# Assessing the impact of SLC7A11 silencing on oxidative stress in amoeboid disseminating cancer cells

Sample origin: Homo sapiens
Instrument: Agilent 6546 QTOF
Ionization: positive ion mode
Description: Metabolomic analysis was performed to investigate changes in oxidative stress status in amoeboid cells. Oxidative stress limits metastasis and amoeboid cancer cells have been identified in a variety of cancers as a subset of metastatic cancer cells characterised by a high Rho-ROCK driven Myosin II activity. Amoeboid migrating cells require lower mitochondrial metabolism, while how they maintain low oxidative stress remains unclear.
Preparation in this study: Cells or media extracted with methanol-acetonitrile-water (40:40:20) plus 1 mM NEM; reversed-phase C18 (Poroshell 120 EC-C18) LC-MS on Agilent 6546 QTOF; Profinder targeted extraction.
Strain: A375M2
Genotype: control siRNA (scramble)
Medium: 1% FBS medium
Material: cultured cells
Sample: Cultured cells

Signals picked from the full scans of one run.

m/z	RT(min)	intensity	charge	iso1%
1050.371	11.94	7.2e3	-	-
1201.707	11.96	8.9e3	-	-
1201.634	11.96	7.0e3	2	93
279.118	12.01	1.1e4	-	-
389.212	12.06	8.8e3	-	-
922.002	12.13	8.0e3	-	-
331.207	12.19	2.2e4	1	17
433.237	12.19	6.9e3	-	-
229.139	12.39	4.4e4	1	13
214.926	12.48	1.2e4	-	-
243.278	12.48	8.6e3	-	-
273.165	12.63	1.1e4	-	-
1278.040	12.64	6.9e3	-	-
1022.446	12.66	7.4e3	-	-
1277.920	12.68	1.0e4	-	-
1136.159	12.68	8.5e3	-	-
1022.431	12.69	9.2e3	-	-
1277.669	12.69	8.5e3	-	-
196.915	12.74	9.8e3	-	-
519.274	12.74	7.2e3	-	-
1278.166	12.76	8.5e3	-	-
1136.367	12.76	6.8e3	-	-
1135.927	12.78	1.1e4	-	-
1136.047	12.81	9.1e3	-	-
1022.332	12.81	8.7e3	-	-
1022.532	12.81	8.4e3	-	-
385.144	12.86	2.6e4	1	18
214.927	12.86	1.3e4	-	-
389.248	13.23	1.7e4	-	-
450.808	13.33	8.1e3	-	-
331.213	13.33	7.6e3	-	-
221.188	13.36	9.2e3	-	-
287.304	13.46	8.5e3	-	-
315.176	13.48	8.4e3	-	-
214.926	13.61	1.2e4	-	-
493.013	13.63	7.2e3	-	-
304.298	13.66	7.3e3	-	-
333.249	13.73	2.8e4	1	22
196.916	13.76	8.8e3	-	-
266.170	13.83	2.5e4	-	-
471.216	13.83	1.4e4	1	30
471.181	13.95	7.1e3	-	-
186.220	14.06	9.2e3	-	-
214.927	14.15	1.2e4	-	-
447.290	14.16	1.8e4	1	31
295.150	14.20	7.4e3	-	-
490.295	14.25	7.2e3	-	-
589.450	14.36	1.4e4	1	48
242.283	14.38	3.5e4	1	23
496.337	14.48	2.1e4	-	-
337.196	14.55	1.1e4	-	-
440.859	14.55	6.9e3	-	-
518.318	14.60	1.3e4	-	-
214.926	14.63	1.1e4	-	-
406.200	14.70	1.3e5	1	33
212.116	14.70	1.1e4	-	-
196.916	14.78	7.2e3	-	-
271.273	14.85	8.2e3	-	-
279.155	14.86	1.1e4	-	-
257.134	14.88	2.4e5	1	13
313.355	14.88	2.9e4	1	26
274.272	14.88	1.3e4	1	26
213.145	14.90	1.0e4	-	-
355.366	14.91	3.3e5	1	24
338.340	14.91	3.8e4	1	30
301.283	14.91	1.1e4	-	-
240.231	14.91	9.5e3	-	-
320.329	14.93	7.5e3	-	-
285.288	14.93	7.3e3	-	-
230.247	14.96	8.1e3	-	-
339.372	15.06	1.5e6	1	26
322.345	15.06	2.0e5	1	29
506.335	15.06	1.0e4	-	-
249.220	15.08	3.6e4	-	-
505.331	15.13	3.5e4	-	-
343.293	15.13	1.2e4	1	20
240.231	15.13	9.8e3	-	-
548.336	15.13	8.2e3	1	29
250.223	15.15	8.8e3	-	-
326.867	15.15	7.2e3	-	-
353.386	15.31	1.0e4	1	33
250.176	15.33	9.2e3	-	-
200.236	15.38	8.9e3	-	-
227.124	15.43	7.3e3	-	-
301.073	15.48	1.2e4	-	-
332.329	15.48	8.0e3	-	-
320.202	15.51	1.2e4	-	-
263.235	15.51	7.4e3	1	31
475.389	15.61	7.0e3	-	-
214.252	15.65	4.4e4	1	17
367.150	15.70	7.6e3	-	-
230.246	15.73	2.7e4	1	18
387.320	15.81	1.2e4	1	26
228.242	15.83	1.6e4	-	-
218.888	15.86	7.0e3	-	-
214.926	15.88	8.0e3	-	-
272.257	15.98	1.4e4	-	-
158.153	16.00	6.0e4	1	11
102.091	16.00	1.2e4	-	-
342.371	16.03	7.5e3	-	-
273.108	16.06	2.4e4	1	23
563.373	16.06	1.2e4	-	-
546.277	16.08	7.4e3	-	-
225.147	16.10	7.0e4	1	15
247.129	16.10	5.1e4	1	13
524.295	16.11	8.1e3	1	35
277.251	16.16	2.8e4	1	22
326.376	16.16	2.6e4	1	24
341.387	16.20	1.5e4	-	-
271.186	16.28	1.7e4	1	21
342.371	16.31	7.6e3	-	-
544.335	16.36	1.4e4	1	37
340.355	16.36	1.0e4	1	26
522.353	16.38	2.0e4	-	-
329.314	16.38	8.0e3	1	32
339.152	16.41	2.5e4	1	17
277.178	16.41	2.0e4	1	22
262.142	16.43	8.2e3	-	-
523.356	16.43	7.7e3	-	-
253.263	16.48	5.3e4	1	18
489.301	16.61	9.0e3	1	41
270.314	16.63	4.7e4	1	18
342.371	16.65	1.2e4	-	-
340.355	16.66	1.4e4	-	-
288.086	16.70	1.2e4	1	22
264.897	16.70	9.3e3	-	-
287.084	16.71	6.9e4	1	13
299.181	16.75	1.0e4	1	20
348.325	16.75	7.2e3	-	-
293.068	16.85	7.6e3	-	-
333.166	16.86	2.8e5	1	21
311.184	16.86	6.0e4	1	21
355.147	16.86	3.8e4	1	22
255.121	16.86	3.5e4	1	15
237.111	16.86	2.4e4	1	17
209.116	16.86	2.3e4	1	12
349.134	16.86	7.2e3	-	-
342.371	16.91	1.5e4	1	33
339.335	16.95	1.6e5	1	29
374.325	16.98	1.8e4	1	22
340.355	17.00	2.1e4	1	34
103.955	17.01	1.5e4	-	-
242.916	17.01	1.1e4	-	-
277.176	17.01	8.3e3	-	-
343.330	17.03	8.8e3	1	33
365.312	17.05	2.3e4	1	28
371.324	17.05	1.2e4	-	-
393.307	17.05	8.4e3	1	37
304.299	17.10	3.0e6	1	26
212.236	17.10	1.7e5	1	19
242.283	17.11	4.4e4	1	24
258.278	17.15	1.7e4	1	16
319.056	17.18	2.1e4	1	13
412.319	17.21	5.4e4	1	33
315.155	17.21	7.3e3	1	22
256.299	17.25	7.9e3	-	-
342.371	17.28	2.4e4	1	26
453.165	17.28	1.2e4	-	-
437.191	17.28	9.6e3	1	37
391.327	17.33	1.6e4	1	32
256.262	17.35	1.2e4	-	-
340.355	17.38	2.6e4	1	22
571.360	17.38	9.6e3	-	-
121.977	17.40	8.0e3	-	-
339.152	17.45	6.9e3	1	29
453.171	17.48	1.7e4	1	29
118.086	17.48	1.0e4	-	-
469.145	17.48	1.0e4	1	24
305.282	17.55	1.3e4	-	-
491.129	17.60	8.6e3	1	35
335.217	17.60	8.5e3	1	26
623.313	17.63	1.2e4	-	-
257.114	17.66	9.1e4	1	16
235.131	17.66	1.1e4	-	-
787.508	17.66	7.4e3	1	74
318.314	17.68	1.1e4	-	-
298.345	17.71	1.2e5	1	24
307.223	17.75	8.1e3	1	33
539.207	17.80	2.3e4	1	27
342.372	17.80	8.4e3	-	-
555.181	17.80	7.3e3	1	43
310.233	17.81	2.7e4	1	14
315.155	17.81	1.8e4	1	20
645.295	17.81	9.2e3	-	-
331.129	17.81	7.5e3	1	21
285.202	17.83	7.6e3	-	-
337.234	17.96	1.1e4	-	-
300.288	18.05	8.0e3	1	24
381.259	18.06	1.7e4	1	25
268.298	18.10	9.2e3	-	-
572.329	18.11	7.5e3	1	33
303.155	18.18	1.3e4	-	-
332.330	18.20	1.7e6	1	27
240.267	18.20	8.5e4	1	20
402.356	18.21	1.2e5	1	28
303.061	18.21	7.4e3	-	-
283.262	18.23	2.0e4	1	29
337.103	18.25	2.2e4	1	26
167.070	18.26	2.9e4	1	10
149.059	18.26	7.4e3	-	-
323.158	18.28	2.3e4	1	24
282.278	18.36	1.9e4	-	-
312.361	18.38	4.1e4	1	21
372.364	18.38	1.6e4	-	-
321.239	18.38	8.6e3	-	-
389.170	18.40	7.6e3	-	-
428.371	18.43	3.3e4	1	25
284.330	18.45	5.2e4	1	22
372.345	18.46	1.7e4	1	28
519.080	18.50	7.4e3	-	-
105.953	18.53	7.9e3	-	-
326.377	18.55	1.6e6	1	25
186.221	18.55	2.3e4	-	-
298.345	18.60	4.5e4	1	21
413.264	18.68	2.1e4	-	-
209.152	18.68	1.1e4	-	-
416.372	18.70	1.1e4	1	20
226.950	18.71	1.1e4	-	-
333.314	18.73	8.1e3	-	-
324.361	18.85	6.2e4	1	24
414.268	18.90	7.2e3	-	-
371.116	18.95	7.2e3	-	-
360.361	18.96	6.9e4	1	25
347.181	18.96	1.3e4	1	23
369.383	18.96	8.8e3	1	34
475.322	19.00	1.3e4	1	31
430.387	19.05	1.5e5	1	30
431.296	19.05	3.9e4	1	23
311.293	19.05	2.4e4	1	19
556.454	19.05	1.2e4	1	46
426.340	19.05	7.7e3	1	33
313.233	19.06	7.3e3	-	-
382.314	19.08	6.9e3	-	-
387.270	19.10	8.6e4	1	25
343.244	19.11	5.9e4	1	20
388.359	19.11	8.0e3	-	-
299.218	19.13	2.9e4	1	16
400.377	19.18	4.2e4	1	23
312.361	19.18	3.8e4	1	28
289.153	19.23	1.5e4	-	-
576.463	19.30	1.0e4	1	45
444.403	19.30	7.3e3	-	-
327.155	19.33	8.0e3	-	-
219.173	19.40	7.1e3	-	-
526.337	19.42	7.9e3	2	44
388.385	19.43	4.5e4	-	-
389.393	19.43	1.1e4	-	-
504.304	19.43	7.0e3	1	49
235.168	19.48	4.4e4	1	15
584.484	19.48	1.3e4	1	39
189.126	19.50	9.8e3	-	-
386.380	19.52	4.8e5	1	29
504.324	19.52	7.5e3	2	52
249.183	19.53	1.4e4	-	-
352.244	19.55	2.7e4	1	24
985.658	19.55	1.1e4	1	55
235.132	19.62	2.4e4	1	24
299.160	19.63	3.3e5	1	20
221.116	19.63	1.4e5	1	16
161.095	19.63	4.3e4	1	11
294.205	19.63	4.1e4	1	21
340.392	19.63	3.1e4	1	29
315.134	19.63	2.8e4	1	23
203.106	19.63	2.7e4	1	20
575.331	19.63	1.3e4	1	58
179.106	19.63	1.0e4	-	-
175.111	19.63	7.4e3	-	-
277.178	19.65	2.5e4	1	19
941.634	19.65	1.8e4	1	65
322.236	19.65	8.7e3	-	-
482.313	19.65	7.0e3	2	56
460.412	19.72	9.3e3	-	-
668.654	19.73	7.4e3	-	-
892.652	19.75	8.0e3	1	59
897.608	19.77	2.8e4	1	52
452.518	19.78	7.4e3	-	-
530.422	19.80	9.7e3	-	-
489.207	19.83	7.9e3	-	-
365.134	19.85	2.6e4	-	-
281.221	19.85	7.3e3	-	-
519.411	19.88	2.1e4	1	36
848.627	19.88	1.3e4	-	-
480.402	19.90	8.6e3	-	-
